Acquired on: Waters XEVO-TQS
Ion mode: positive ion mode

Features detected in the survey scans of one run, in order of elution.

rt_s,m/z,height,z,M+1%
103,132.977,2.4e6,-,-
103,125.228,2.3e6,-,-
105,110.819,8.7e6,-,-
105,112.228,7.0e6,-,-
105,128.366,5.5e6,-,-
105,126.317,5.4e6,-,-
105,150.139,5.2e6,-,-
105,128.878,3.7e6,-,-
105,128.430,3.7e6,-,-
105,158.144,3.3e6,-,-
105,108.834,2.1e6,-,-
105,142.839,2.0e6,-,-
107,111.267,1.6e7,-,-
107,111.139,1.4e7,-,-
107,111.203,1.3e7,-,-
107,111.011,1.1e7,-,-
107,110.947,1.1e7,-,-
107,110.883,1.1e7,-,-
107,111.331,1.0e7,-,-
107,111.075,9.8e6,-,-
107,110.691,8.7e6,-,-
107,110.755,8.1e6,-,-
107,110.627,7.5e6,-,-
107,111.396,6.8e6,-,-
107,110.563,5.1e6,-,-
107,111.460,5.1e6,-,-
107,222.372,3.3e6,-,-
107,149.627,3.0e6,-,-
109,344.287,2.3e7,-,-
109,343.967,2.1e7,-,-
109,326.936,1.6e7,-,-
109,327.512,1.1e7,-,-
109,127.982,6.9e6,-,-
109,127.918,6.6e6,-,-
109,127.854,6.4e6,-,-
109,127.790,6.4e6,-,-
109,128.174,6.1e6,-,-
109,128.110,6.0e6,-,-
109,128.046,5.9e6,-,-
109,128.238,5.9e6,-,-
109,127.726,5.7e6,-,-
109,125.805,5.7e6,-,-
109,126.253,5.2e6,-,-
109,128.302,5.0e6,-,-
109,125.997,4.8e6,-,-
109,328.088,4.8e6,-,-
109,126.189,4.4e6,-,-
109,117.095,4.3e6,-,-
109,127.662,3.8e6,-,-
109,133.809,3.8e6,-,-
109,126.957,3.3e6,-,-
109,126.381,3.0e6,-,-
109,133.938,2.5e6,-,-
109,157.696,2.3e6,-,-
111,129.135,5.2e6,-,-
111,112.356,4.3e6,-,-
111,134.002,3.9e6,-,-
111,157.760,3.1e6,-,-
111,128.750,2.6e6,-,-
113,177.419,2.8e6,-,-
115,87.572,4.2e6,-,-
115,194.325,3.9e6,-,-
115,179.340,2.6e6,-,-
115,133.041,2.5e6,-,-
115,223.140,2.5e6,-,-
115,281.026,2.5e6,-,-
115,280.770,2.4e6,-,-
117,178.764,3.4e6,-,-
117,193.748,3.0e6,-,-
117,129.071,2.9e6,-,-
117,85.267,2.4e6,-,-
117,349.025,2.3e6,-,-
119,192.276,4.7e6,-,-
119,191.955,3.1e6,-,-
119,100.957,2.9e6,-,-
119,195.477,2.6e6,-,-
121,377.198,3.9e6,-,-
121,194.389,3.8e6,-,-
121,222.948,3.5e6,-,-
121,134.258,3.1e6,-,-
121,221.604,2.5e6,-,-
123,149.755,5.0e6,-,-
123,86.676,4.4e6,-,-
123,222.436,3.4e6,-,-
123,68.616,2.8e6,-,-
123,128.686,2.6e6,-,-
123,252.083,2.2e6,-,-
125,84.946,2.2e6,-,-
127,130.928,9.8e6,-,-
127,117.736,2.6e6,-,-
127,178.828,2.6e6,-,-
127,172.232,2.3e6,-,-
129,127.918,4.8e6,-,-
129,235.563,2.6e6,-,-
129,194.453,2.6e6,-,-
129,283.395,2.6e6,-,-
129,179.148,2.5e6,-,-
129,193.620,2.3e6,-,-
132,292.615,4.3e6,-,-
132,148.538,3.2e6,-,-
